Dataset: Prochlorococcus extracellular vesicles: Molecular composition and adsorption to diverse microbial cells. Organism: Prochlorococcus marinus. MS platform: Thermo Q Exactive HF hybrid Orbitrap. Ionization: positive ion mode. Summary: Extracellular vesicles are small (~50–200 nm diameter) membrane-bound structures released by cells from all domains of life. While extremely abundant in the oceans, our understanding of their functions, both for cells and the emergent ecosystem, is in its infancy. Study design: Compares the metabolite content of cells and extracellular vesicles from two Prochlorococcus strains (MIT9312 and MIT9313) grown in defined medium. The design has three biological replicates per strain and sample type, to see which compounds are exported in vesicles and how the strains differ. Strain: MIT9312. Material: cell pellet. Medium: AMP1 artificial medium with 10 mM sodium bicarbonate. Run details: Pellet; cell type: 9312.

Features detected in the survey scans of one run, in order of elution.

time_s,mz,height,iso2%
2,151.112,6.2e5,-
2,109.065,5.9e5,-
2,137.060,5.7e5,-
2,125.060,5.5e5,-
2,127.112,5.5e5,-
2,89.060,5.2e5,-
2,97.102,4.5e5,-
2,139.075,4.2e5,-
2,141.091,4.0e5,-
2,117.091,3.9e5,-
2,169.122,3.7e5,-
2,164.100,3.3e5,-
2,149.060,3.2e5,-
2,104.050,3.2e5,-
2,155.107,3.0e5,-
2,111.117,3.0e5,-
2,167.107,2.9e5,-
2,165.094,2.6e5,-
2,129.127,2.5e5,-
2,109.029,2.4e5,-
2,143.143,2.4e5,-
2,149.132,2.4e5,-
2,155.143,2.3e5,-
2,125.023,2.2e5,-
2,131.086,2.0e5,-
2,129.055,1.7e5,-
2,117.070,1.6e5,-
2,133.068,1.5e5,-
2,127.039,1.4e5,-
2,131.107,1.4e5,-
2,155.070,1.3e5,-
2,151.148,1.3e5,-
2,131.070,1.3e5,-
2,141.055,1.2e5,-
2,143.070,1.2e5,-
2,105.034,1.2e5,-
2,169.086,1.2e5,-
2,157.158,1.2e5,-
2,147.044,1.1e5,-
2,163.039,1.0e5,-
2,171.174,1.0e5,-
2,145.065,1.0e5,-
2,164.136,9.7e4,-
2,159.080,9.2e4,-
2,179.143,8.9e4,-
2,165.127,8.7e4,-
2,187.098,7.5e4,-
3,143.107,5.3e5,-
3,153.091,3.2e5,-
3,135.044,3.1e5,-
3,157.122,2.9e5,-
3,133.065,2.8e5,-
3,392.287,1.9e5,-
3,157.086,1.1e5,-
3,171.101,9.4e4,-
3,145.049,7.5e4,-
3,179.070,6.4e4,-
3,164.079,6.1e4,-
3,171.065,5.8e4,-
3,199.096,5.7e4,-
4,109.040,2.3e5,-
4,140.081,2.0e5,-
4,115.073,9.1e4,-
4,227.200,6.2e4,-
5,178.109,2.0e5,-
6,102.092,3.1e5,-
6,128.107,2.2e5,-
6,115.050,1.8e5,-
6,196.119,1.7e5,-
6,103.051,1.5e5,-
7,129.102,6.3e5,-
7,138.066,6.0e5,-
7,109.076,5.9e5,-
7,130.097,5.7e5,-
7,115.087,5.6e5,-
7,99.092,5.5e5,-
7,150.103,3.6e5,-
7,144.077,3.5e5,-
7,143.081,3.4e5,-
7,96.045,3.3e5,-
7,166.097,3.0e5,-
7,89.071,2.9e5,-
7,110.060,2.8e5,-
7,169.108,2.5e5,-
7,131.082,2.5e5,-
7,153.077,2.5e5,-
7,129.066,2.5e5,-
7,144.102,2.1e5,-
7,160.097,2.1e5,-
7,155.118,2.0e5,-
7,157.097,2.0e5,-
7,155.081,1.8e5,-
7,155.093,1.8e5,-
7,137.071,1.7e5,-
7,108.056,1.6e5,-
7,168.077,1.5e5,-
7,150.066,1.2e5,-
7,96.081,1.2e5,-
7,84.081,1.1e5,-
7,98.097,1.1e5,-
7,154.061,8.4e4,-
7,159.076,7.9e4,-
7,156.102,7.9e4,-
7,142.086,7.2e4,-
7,173.092,6.7e4,-
8,111.056,6.4e5,-
8,102.067,6.3e5,-
8,154.097,5.8e5,-
8,128.082,5.1e5,-
8,142.097,5.1e5,-
8,152.082,4.7e5,-
8,119.082,4.6e5,-
8,117.066,4.2e5,-
8,145.097,3.6e5,-
8,139.087,3.3e5,-
8,116.082,3.1e5,-
8,141.066,2.7e5,-
8,133.076,2.7e5,-
8,170.092,2.5e5,-
8,380.875,2.2e5,-
8,181.108,2.2e5,-
8,156.077,1.8e5,-
8,184.108,1.7e5,-
8,182.092,1.6e5,-
8,169.097,1.6e5,-
8,359.888,1.5e5,-
8,169.980,1.4e5,-
8,425.859,1.2e5,-
8,152.071,1.1e5,-
8,202.975,1.1e5,-
8,269.897,9.4e4,-
8,142.122,9.0e4,-
8,138.055,8.9e4,-
8,178.097,8.7e4,-
8,195.088,8.5e4,-
8,292.876,8.5e4,-
8,139.050,8.2e4,-
8,177.139,7.6e4,-
8,128.071,7.4e4,-
8,166.975,7.3e4,-
8,338.901,7.1e4,-
8,149.071,5.9e4,-
9,212.033,1.7e5,-
9,164.082,1.3e5,-
9,139.061,9.7e4,-
9,298.909,7.8e4,-
9,252.025,7.5e4,-
9,168.088,5.8e4,-
9,194.128,5.4e4,-
11,142.061,1.1e5,-
11,141.000,7.9e4,-
11,173.082,7.6e4,-
11,134.096,5.5e4,-
12,158.096,2.9e5,-
12,96.056,2.0e5,-
12,256.059,1.2e5,-
12,179.064,1.1e5,-
12,234.185,5.9e4,-
12,186.185,5.8e4,-
14,114.066,4.3e5,-
14,167.093,3.1e5,-
14,104.107,2.9e5,-
14,185.115,2.4e5,-
14,367.094,1.5e5,-
14,536.166,1.3e5,-
14,86.097,9.1e4,-
14,141.085,7.6e4,-
14,123.075,7.2e4,-
14,106.065,6.6e4,-
15,171.149,6.3e5,-
15,199.180,1.4e5,-
15,165.077,1.3e5,-
15,191.093,1.2e5,-
15,189.113,7.6e4,-
16,158.027,1.2e5,-
16,226.211,7.5e4,-
16,169.072,7.2e4,-
16,120.081,6.0e4,-
17,108.081,2.5e5,-
17,91.051,7.9e4,-
17,95.069,6.0e4,-
19,116.107,3.0e5,-
19,193.108,1.5e5,-
19,122.097,1.4e5,-
19,242.967,5.9e4,-
20,144.081,1.0e5,-
20,126.077,9.2e4,-
20,220.119,7.0e4,-
20,136.112,6.7e4,-
20,148.112,5.5e4,-
21,130.065,1.1e5,-
21,210.196,9.1e4,-
21,150.128,6.7e4,-
21,154.072,6.4e4,-
24,156.042,1.4e5,-
25,88.113,3.1e5,-
25,140.068,1.7e5,-
25,206.104,8.7e4,-
25,436.152,7.9e4,-
25,105.066,5.8e4,-
25,339.345,5.7e4,-
25,204.124,5.5e4,-
28,142.119,1.8e5,-
29,223.180,6.5e4,-
30,537.166,6.5e4,-
30,125.060,6.1e4,-
31,103.131,8.9e4,-
34,167.079,1.9e5,-
34,140.681,5.4e4,-
38,587.453,1.3e5,-
39,265.189,1.9e5,-
39,153.138,9.3e4,-
40,270.279,9.8e4,-
40,141.051,8.3e4,-
41,272.970,2.5e5,-
41,143.154,1.6e5,-
41,309.131,6.7e4,-
42,405.200,1.5e5,-
42,245.201,1.5e5,-
42,251.173,8.5e4,-
43,153.063,9.9e4,-
43,335.158,6.8e4,-
46,235.081,1.3e5,-
46,251.223,6.7e4,-
46,209.052,6.4e4,-
47,192.944,6.1e4,-
48,92.037,7.4e4,-
50,177.077,9.6e4,-
52,143.114,6.9e4,-
55,139.075,7.4e4,-
55,221.128,6.7e4,-
57,452.147,1.4e5,-
57,215.175,6.4e4,-
58,124.041,6.9e4,-
60,335.978,1.5e5,-
60,294.952,7.9e4,-
61,103.098,6.6e4,-
61,154.061,6.3e4,-
67,124.041,7.2e4,-
67,140.681,5.4e4,-
69,231.116,5.7e4,-
73,531.201,2.8e5,-
73,445.165,7.8e4,-
74,341.037,6.3e4,-
77,449.147,3.1e5,-
77,160.133,6.4e4,-
77,165.139,6.0e4,-
79,150.112,6.2e4,-
80,392.098,7.0e4,-
80,288.944,6.7e4,-
80,376.319,6.4e4,-
80,532.203,5.7e4,-
81,96.064,6.3e4,-
84,404.032,8.0e4,-
85,319.055,1.8e5,-
86,124.042,6.7e4,-
87,313.996,4.0e5,-
87,208.170,5.9e4,-
89,173.078,1.0e5,-
89,192.088,5.9e4,-
92,275.091,6.3e4,-
92,344.228,5.4e4,-
93,353.936,5.3e5,-
93,355.934,2.4e5,-
93,195.121,1.9e5,-
93,215.125,9.3e4,-
93,217.104,8.9e4,-
93,377.004,7.5e4,-
93,273.167,7.2e4,-
93,209.165,6.0e4,-
93,213.160,5.4e4,-
97,195.186,8.4e4,-
97,281.162,5.6e4,-
99,113.082,1.4e5,-
99,463.163,1.1e5,-
99,229.141,9.6e4,-
99,124.041,6.6e4,-
99,126.077,6.4e4,-
99,182.190,6.0e4,-
100,309.041,1.6e5,-
100,177.114,1.4e5,-
100,381.110,1.3e5,-
100,202.109,1.2e5,-
100,261.121,9.6e4,-
100,373.093,9.3e4,-
100,223.192,8.3e4,-
100,162.103,8.1e4,-
100,205.108,8.1e4,-
100,176.093,8.1e4,-
100,267.226,6.3e4,-
100,182.173,6.0e4,-
100,131.126,5.4e4,-
100,218.103,5.4e4,-
101,300.192,1.5e5,-
101,354.051,1.2e5,-
101,444.271,1.2e5,-
101,285.029,6.6e4,-
102,423.183,1.1e5,-
102,536.350,9.8e4,-
102,273.148,8.6e4,-
102,105.045,6.9e4,-
103,194.085,5.0e5,-
103,268.014,4.3e5,-
103,313.176,2.6e5,-
103,257.150,9.8e4,-
103,492.324,9.8e4,-
103,352.321,7.6e4,-
103,154.061,6.1e4,-
104,824.518,5.5e5,-
104,826.534,4.9e5,-
104,796.524,4.8e5,-
104,798.539,4.3e5,-
104,811.463,3.5e5,-
104,794.508,3.4e5,-
104,815.496,3.4e5,-
104,804.493,3.3e5,-
104,770.509,2.9e5,-
104,807.429,2.6e5,-
104,719.486,2.5e5,-
104,523.472,2.1e5,-
104,521.456,2.0e5,-
104,768.493,1.3e5,-
104,539.289,1.3e5,-
104,854.566,1.3e5,-
104,741.467,1.1e5,-
104,801.420,1.1e5,-
104,803.435,1.1e5,-
104,822.549,1.0e5,-
104,840.585,7.6e4,-
104,437.221,6.9e4,-
104,224.090,6.4e4,-
104,866.528,6.4e4,-
105,754.477,6.5e5,-
105,828.549,4.9e5,-
105,313.274,3.9e5,-
105,813.482,3.8e5,-
105,796.487,3.3e5,-
105,164.040,3.2e5,-
105,511.257,3.1e5,-
105,809.448,3.0e5,-
105,545.456,2.7e5,-
105,817.510,2.5e5,-
105,734.497,2.3e5,-
105,311.258,2.2e5,-
105,250.051,2.1e5,-
105,761.449,2.1e5,-
105,285.036,1.8e5,-
105,309.242,1.6e5,-
105,193.134,1.6e5,-
105,206.025,1.5e5,-
105,354.337,1.4e5,-
105,519.441,1.3e5,-
105,805.453,1.3e5,-
105,822.502,1.1e5,-
105,306.030,9.7e4,-
105,852.551,9.1e4,-
105,837.476,9.0e4,-
105,336.326,8.5e4,-
105,535.257,7.7e4,-
105,868.544,7.1e4,-
105,839.494,6.3e4,-
106,752.462,3.1e5,-
106,798.501,2.4e5,-
106,840.514,1.6e5,-
106,223.977,1.1e5,-
106,383.217,1.0e5,-
106,794.470,9.9e4,-
106,396.169,7.2e4,-
106,306.181,6.8e4,-
107,400.244,2.3e5,-
107,812.480,1.7e5,-
107,276.196,1.6e5,-
107,240.142,1.1e5,-
107,800.515,9.9e4,-
107,365.207,8.6e4,-
108,105.074,1.1e5,-
108,139.050,5.4e4,-
110,521.658,1.8e5,-
110,403.862,1.4e5,-
110,342.249,1.1e5,-
110,183.143,9.4e4,-
110,309.069,8.4e4,-
110,449.148,7.2e4,-
110,211.144,6.5e4,-
111,385.296,6.0e5,-
111,427.264,4.7e5,-
111,362.987,4.0e5,-
111,363.237,3.8e5,-
111,433.782,2.4e5,-
111,334.479,2.1e5,-
111,512.870,1.9e5,-
111,434.032,1.9e5,-
111,640.392,1.8e5,-
111,540.029,1.5e5,-
111,292.443,1.4e5,-
111,419.313,1.3e5,-
111,613.229,1.3e5,-
111,405.524,1.3e5,-
111,320.700,1.3e5,-
111,179.064,1.2e5,-
